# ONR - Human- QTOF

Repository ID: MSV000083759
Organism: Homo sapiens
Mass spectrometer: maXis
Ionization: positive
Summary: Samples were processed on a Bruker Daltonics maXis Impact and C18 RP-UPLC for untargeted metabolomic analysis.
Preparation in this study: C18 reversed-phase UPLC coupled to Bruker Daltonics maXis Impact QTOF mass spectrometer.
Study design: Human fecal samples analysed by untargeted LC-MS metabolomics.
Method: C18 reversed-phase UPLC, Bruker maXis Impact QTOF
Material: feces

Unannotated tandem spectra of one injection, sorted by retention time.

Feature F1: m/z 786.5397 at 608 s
strong (>30%): 786.5396
weak (<5%): 64.9821 125.0945 175.1341 255.1238 284.8179 285.8105 387.2434 735.9938 783.4944

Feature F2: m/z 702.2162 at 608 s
strong (>30%): 223.0646 281.0544 299.0602 355.0690 356.0732 357.0703 359.0318 699.4781
medium (5-30%): 225.0441 360.0307 371.1001 372.1029 429.0890 699.9777

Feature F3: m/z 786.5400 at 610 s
strong (>30%): 786.5395
weak (<5%): 117.0901 175.1329 284.8154 285.8175 389.2569 447.2910 621.4266 679.4603 735.4817 735.9858 783.5992

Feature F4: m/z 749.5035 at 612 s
strong (>30%): 749.5048
medium (5-30%): 123.0450 284.8191 311.1984 441.2979 745.8397 747.5159
weak (<5%): 115.0738 197.0884 745.4913

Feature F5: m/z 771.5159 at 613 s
strong (>30%): 771.5153
medium (5-30%): 115.0750 117.0891 447.2982 563.3793
weak (<5%): 175.1339 184.8901 284.8111 313.2040 331.2061 505.3387 621.4148 679.4708 737.4972

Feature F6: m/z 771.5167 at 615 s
strong (>30%): 771.5161
weak (<5%): 115.0776 117.0914 197.0797 233.1733 447.2992 505.3381 621.4133 679.4527 738.5098 749.0012

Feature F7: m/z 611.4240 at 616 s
strong (>30%): 611.4249
medium (5-30%): 283.2666
weak (<5%): 209.0829 284.8117 286.8153 609.3221 609.4567

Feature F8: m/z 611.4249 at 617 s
strong (>30%): 611.4244
medium (5-30%): 283.2652
weak (<5%): 123.0452 179.0694 181.0847 184.8896 209.0783 237.1087 267.1194 383.2013 608.4142 609.3915 609.4442 609.4975

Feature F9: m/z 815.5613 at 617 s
strong (>30%): 815.5606
weak (<5%): 218.9296 342.7712 813.6366

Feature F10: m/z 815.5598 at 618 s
strong (>30%): 815.5637
weak (<5%): 117.0884 284.8124 300.7910 344.7632 412.1676 515.3687 546.6366 554.3710 765.0199 813.5209

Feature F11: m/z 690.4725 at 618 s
strong (>30%): 690.4730
medium (5-30%): 284.8141 687.4449 687.5192
weak (<5%): 123.0402 181.0830 253.1399 275.2293 351.1817

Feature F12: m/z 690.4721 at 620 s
strong (>30%): 690.4724
medium (5-30%): 190.9034 207.1362 671.4341 687.4637
weak (<5%): 87.0462 342.7685 389.2550

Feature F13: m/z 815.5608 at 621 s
strong (>30%): 815.5613
weak (<5%): 117.0949 369.1927 447.2948 505.3457 621.4141 813.5520

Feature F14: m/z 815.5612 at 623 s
strong (>30%): 815.5602
weak (<5%): 184.8875 389.2545 447.2876 728.9890 814.0466

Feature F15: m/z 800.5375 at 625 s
strong (>30%): 800.5380
medium (5-30%): 115.0755 117.0920 157.1040 175.1313 387.2363 389.2500 447.2934 505.3297 563.3826 621.4299 679.4594
weak (<5%): 737.4952 795.5515

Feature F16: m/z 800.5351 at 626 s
strong (>30%): 800.5378
medium (5-30%): 117.0931 389.2508 447.2942 505.3324 621.4219
weak (<5%): 157.1211 175.1328 235.1320 331.2087 446.7161 448.2958 563.3845 679.4647

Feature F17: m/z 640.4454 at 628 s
strong (>30%): 640.4471
medium (5-30%): 209.0798 283.2668 311.2963
weak (<5%): 80.9480 138.9097 184.8917 193.0867 235.1289 284.8179 285.8112 638.6039

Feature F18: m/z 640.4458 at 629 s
strong (>30%): 640.4471
medium (5-30%): 283.2643 311.2941
weak (<5%): 80.9468 107.0844 151.1496 158.9645 242.8567 284.2638 284.8174 295.1498 637.4756 638.4171 638.6234

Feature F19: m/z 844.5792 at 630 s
strong (>30%): 844.5848
weak (<5%): 123.0415

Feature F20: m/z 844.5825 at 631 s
strong (>30%): 844.5809
weak (<5%): 284.8173 342.7730

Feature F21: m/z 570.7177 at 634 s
strong (>30%): 570.7174
medium (5-30%): 184.8875 284.8180
weak (<5%): 195.0968

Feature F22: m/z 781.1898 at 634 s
strong (>30%): 781.1895
medium (5-30%): 355.0707 357.0674
weak (<5%): 223.0630 224.0649 285.0107 299.0640 356.0732 358.0692 360.0324 361.0330 372.0996 430.0936 778.5147

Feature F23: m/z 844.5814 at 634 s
strong (>30%): 844.5813
weak (<5%): 115.0759 186.1219 197.0758 209.0773 339.1429 342.7785 447.3018 679.4642 782.1833 783.1915 784.2001 842.5471

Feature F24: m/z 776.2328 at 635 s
strong (>30%): 299.0629 355.0717 356.0720 359.0311 371.1016
medium (5-30%): 223.0637 281.0519 285.0123 341.0205 357.0684 360.0331 372.1022 429.0876 430.0930

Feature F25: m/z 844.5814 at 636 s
strong (>30%): 844.5807
weak (<5%): 157.1044 284.8233 447.2943 505.3374 782.1873 783.1786 784.1930

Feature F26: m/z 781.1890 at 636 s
strong (>30%): 781.1885
medium (5-30%): 299.0605 300.0659 355.0692 356.0720 357.0682
weak (<5%): 223.0663 224.0657 225.0618 287.0125 359.0269 361.0254 430.0916 447.1283

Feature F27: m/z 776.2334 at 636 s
strong (>30%): 299.0641 355.0722
medium (5-30%): 223.0639 225.0476 281.0541 285.0116 300.0602 341.0175 356.0745 357.0677 359.0299 360.0303 371.1014 429.0899

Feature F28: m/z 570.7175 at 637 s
strong (>30%): 570.7161
weak (<5%): 209.0772 567.6163

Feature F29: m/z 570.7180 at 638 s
strong (>30%): 570.7163
medium (5-30%): 123.0388 164.9214 184.8873
weak (<5%): 295.1504

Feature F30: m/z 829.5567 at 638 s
strong (>30%): 829.5590
medium (5-30%): 107.9666 115.0781 117.0919 175.1323 389.2480 447.2970 505.3327 563.3912 621.4255 679.4582 737.4903 795.5488
weak (<5%): 233.1727

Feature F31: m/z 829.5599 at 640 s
strong (>30%): 829.5577
medium (5-30%): 117.0905 175.1317 233.1764 284.8146 389.2511 447.2952 505.3364 563.3729 621.4229 661.4476 679.4598 735.4982 737.4685

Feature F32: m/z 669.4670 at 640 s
strong (>30%): 669.4629
medium (5-30%): 284.8195 311.2937
weak (<5%): 80.9484 123.0439 123.0805 162.9074 184.8856 207.0971 209.0757 253.1011 267.1215 667.3615 667.4242

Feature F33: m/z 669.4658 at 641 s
strong (>30%): 669.4667
medium (5-30%): 284.8131
weak (<5%): 179.0653 179.1069 285.8192 311.2995

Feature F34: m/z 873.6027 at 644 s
strong (>30%): 873.6035
weak (<5%): 137.0567 140.0753 197.0792 295.1577 311.1487 367.1675

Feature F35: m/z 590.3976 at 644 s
strong (>30%): 587.5508 590.3995
medium (5-30%): 315.1609 588.5515
weak (<5%): 237.1097 284.8137 310.3092

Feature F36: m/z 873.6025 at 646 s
strong (>30%): 873.6036
weak (<5%): 117.0890 123.0401 157.1223 283.1184 621.4166 871.5723

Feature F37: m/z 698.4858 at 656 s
strong (>30%): 698.4894
medium (5-30%): 190.9013
weak (<5%): 123.0398 191.9011 195.0605 197.0768 209.0784 277.0680 417.2311 695.3782

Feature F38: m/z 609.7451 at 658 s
strong (>30%): 609.7466
weak (<5%): 155.0777 179.0685 181.0862 223.0946 282.2733 283.2716 443.2031 563.5605 606.3389

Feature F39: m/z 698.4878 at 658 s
strong (>30%): 698.4874
medium (5-30%): 190.9016 197.0811 209.0792 381.1536 417.2177
weak (<5%): 165.0911 429.0800 695.4008 696.2097 696.4496

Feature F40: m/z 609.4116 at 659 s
strong (>30%): 609.4122
weak (<5%): 123.0418 209.0794 221.0790 280.2656 283.2593 299.3083 308.2943 310.3097 563.5575 606.4763

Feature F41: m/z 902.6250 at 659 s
strong (>30%): 902.6258
weak (<5%): 339.1491 901.0934

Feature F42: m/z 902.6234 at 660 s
strong (>30%): 902.6238
weak (<5%): 117.0912 273.1811 354.9933 397.1780 563.3834

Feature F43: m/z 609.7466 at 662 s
strong (>30%): 609.7446
weak (<5%): 107.9641 117.0920 123.0445 137.0563 179.0670 209.0776 223.0684 237.1052 283.1170 307.1519 308.2974 310.3177 606.4296

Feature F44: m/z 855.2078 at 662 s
strong (>30%): 855.2072
medium (5-30%): 223.0615 285.0088 299.0616 355.0713 356.0721 357.0686 358.0766 359.0271 371.1041 372.1022 373.1012 429.0901 431.0902

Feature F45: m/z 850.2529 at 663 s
strong (>30%): 299.0623 355.0721 356.0730 359.0280 371.1027
medium (5-30%): 223.0638 266.9997 281.0523 285.0105 297.0838 341.0169 357.0705 372.1035 429.0868

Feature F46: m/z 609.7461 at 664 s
strong (>30%): 609.7455
weak (<5%): 109.1040 111.1178 179.1059 209.0796 237.1145 283.2643 295.1158 310.3170 389.2522 607.3285 607.3647 607.4322 607.5248

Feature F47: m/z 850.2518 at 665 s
strong (>30%): 299.0626 355.0692 356.0691 359.0276 371.1004
medium (5-30%): 149.0450 223.0655 267.0021 285.0111 341.0203 357.0692 429.0916 430.0869 445.1182

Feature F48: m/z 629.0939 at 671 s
strong (>30%): 629.0959
weak (<5%): 80.9470 124.0865 137.0574 190.9001 193.0845 209.0818 267.1186 279.1183 345.1645 438.2856 626.3951 627.2947 627.4842

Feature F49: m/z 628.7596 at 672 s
strong (>30%): 628.7595
medium (5-30%): 625.3878
weak (<5%): 123.0415 137.0588 181.0829 190.9032 209.0858 235.1300 237.1079 317.1800 355.0675 514.2676 625.3333 626.4063

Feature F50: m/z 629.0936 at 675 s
strong (>30%): 629.0940
weak (<5%): 80.9482 115.0738 121.0623 123.0415 237.1072 253.1057 267.1257 317.1739 429.2820 447.2931 621.4350 626.4021 627.2898

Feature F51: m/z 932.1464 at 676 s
strong (>30%): 932.1441
weak (<5%): 930.6328

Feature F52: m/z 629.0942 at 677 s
strong (>30%): 629.0934
weak (<5%): 80.9493 81.0315 123.0409 181.0854 195.0988 239.0916 295.1177 341.1566 389.2507 447.2844 621.4218 627.4894 627.5270

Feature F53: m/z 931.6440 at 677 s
strong (>30%): 931.6432
weak (<5%): 181.0855 427.2097

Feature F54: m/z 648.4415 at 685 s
strong (>30%): 648.4417
weak (<5%): 82.9457 107.9685 121.0650 123.0413 197.0810 217.0999 237.1087 267.1174 628.7559 629.0870 645.4414 645.4994 646.5248

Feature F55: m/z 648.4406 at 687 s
strong (>30%): 648.4420
weak (<5%): 107.9679 132.9858 181.0797 295.1582 297.1350 353.1611 628.7554 629.0895 645.4811 645.5718 646.3729 646.5314

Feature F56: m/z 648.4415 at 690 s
strong (>30%): 648.4407
weak (<5%): 132.9910 237.1103 279.1577 307.1238 380.2449 389.2553 409.2623 419.2226 447.3075 496.3256 505.3413 583.3914 628.7550

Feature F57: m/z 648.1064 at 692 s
strong (>30%): 648.1070
weak (<5%): 137.0573 179.0665 181.0885 197.0796 380.2443 447.2919 467.8172 645.4808 646.4387

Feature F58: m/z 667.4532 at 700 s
strong (>30%): 667.4536
medium (5-30%): 80.9476 123.0427 648.1100 648.4424 648.7767 649.1053 664.4580
weak (<5%): 90.9749 181.0829 197.0765 209.0751 226.9504 325.1208

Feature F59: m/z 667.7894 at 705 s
strong (>30%): 667.7886
weak (<5%): 123.0414 181.0836 197.0839 209.0789 293.1395 309.1645 311.2936 365.1904 648.1063 648.4402 648.7629 664.4677 665.5578

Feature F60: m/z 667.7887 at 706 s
strong (>30%): 667.7883
weak (<5%): 90.9775 129.9876 175.0367 216.9304 226.9512 235.1434 237.1082 329.1755 524.3409 648.1068 648.7719 665.4776 665.5675

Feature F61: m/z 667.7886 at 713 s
strong (>30%): 667.7888
weak (<5%): 311.2973 467.3064

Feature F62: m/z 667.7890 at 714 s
strong (>30%): 667.7886
weak (<5%): 90.9765 311.2960 389.2538 440.2084 496.2714 496.8336 552.3337

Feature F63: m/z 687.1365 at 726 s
strong (>30%): 685.4386 687.1355
weak (<5%): 123.0416 223.0967 559.5163 667.4548 685.3710 685.6085

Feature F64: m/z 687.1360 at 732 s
strong (>30%): 687.1349
medium (5-30%): 685.4379
weak (<5%): 205.0481 226.9520 438.2824 467.3032 641.9360

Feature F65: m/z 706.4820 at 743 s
strong (>30%): 706.4827
medium (5-30%): 686.8000 687.1389 687.4740
weak (<5%): 90.9770 197.0765 226.9549 279.1203 329.1512 447.2957 496.8334 704.3831

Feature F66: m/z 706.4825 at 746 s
strong (>30%): 706.4828
weak (<5%): 64.9776 107.9666 123.0387 177.0129 181.0812 226.9526 310.1461 349.1980 351.2315 686.8030 687.1316 687.4706 701.2339

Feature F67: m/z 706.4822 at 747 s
strong (>30%): 706.4820
weak (<5%): 123.0422 129.9856 137.0586 158.9645 226.9517 255.1227 409.2724 505.3446 686.8200 687.1287

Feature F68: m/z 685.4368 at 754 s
strong (>30%): 685.4349
medium (5-30%): 90.9789 137.0573 158.9642 175.0331 181.0822 226.9512 237.1146 269.1358 683.4380 683.6248

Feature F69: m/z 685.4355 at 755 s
strong (>30%): 685.4379
medium (5-30%): 90.9773 107.9664 137.0612 158.9626 163.0762 173.0758 209.0776 216.9248 217.1023 226.9514 283.1129 683.4347 683.6266

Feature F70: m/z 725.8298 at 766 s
strong (>30%): 685.4365 725.8293
medium (5-30%): 226.9520 686.4386 706.1516 706.4759
weak (<5%): 195.1009 209.0791 251.1285 293.1412 701.1526 706.8158 707.1661 723.4020

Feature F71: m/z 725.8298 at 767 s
strong (>30%): 725.8281
medium (5-30%): 685.4337 686.4471 706.1471
weak (<5%): 90.9768 123.0423 137.0567 181.0846 195.0998 226.9495 687.4387 706.4832 706.8201 723.9931

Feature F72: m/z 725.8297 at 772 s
strong (>30%): 725.8301
medium (5-30%): 685.4371 686.4344
weak (<5%): 158.9630 197.0815 205.0422 211.0976 237.1131 239.0876 295.1493 421.2263 467.3089 706.4822 724.2349

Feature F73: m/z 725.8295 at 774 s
strong (>30%): 725.8293
medium (5-30%): 685.4357
weak (<5%): 90.9767 123.0433 181.0845 216.9273 226.9491 409.2588 438.7838 467.3030 686.4357 687.4515 723.9944 724.2453

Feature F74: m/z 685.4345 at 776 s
strong (>30%): 685.4357
medium (5-30%): 123.0396 137.0565 158.9646 209.0821 243.9408 283.1139 325.1674 683.4131
weak (<5%): 159.0428 269.1370 481.2215

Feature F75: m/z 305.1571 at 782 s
strong (>30%): 305.1566
medium (5-30%): 91.0544 167.9943 193.0843 303.1411
weak (<5%): 147.0012 212.2290

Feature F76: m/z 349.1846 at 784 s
strong (>30%): 349.1846
medium (5-30%): 233.1140 289.1341 293.1376 347.1653

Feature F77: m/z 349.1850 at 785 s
strong (>30%): 349.1833
medium (5-30%): 80.9479 90.9767 291.1550 347.1690
weak (<5%): 123.0436 347.1354

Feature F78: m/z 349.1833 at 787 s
strong (>30%): 349.1839
medium (5-30%): 293.1373 347.1698
weak (<5%): 80.9463 90.9773 184.8882

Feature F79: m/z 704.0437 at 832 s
strong (>30%): 644.0118
medium (5-30%): 602.0186 645.0125
weak (<5%): 685.9825
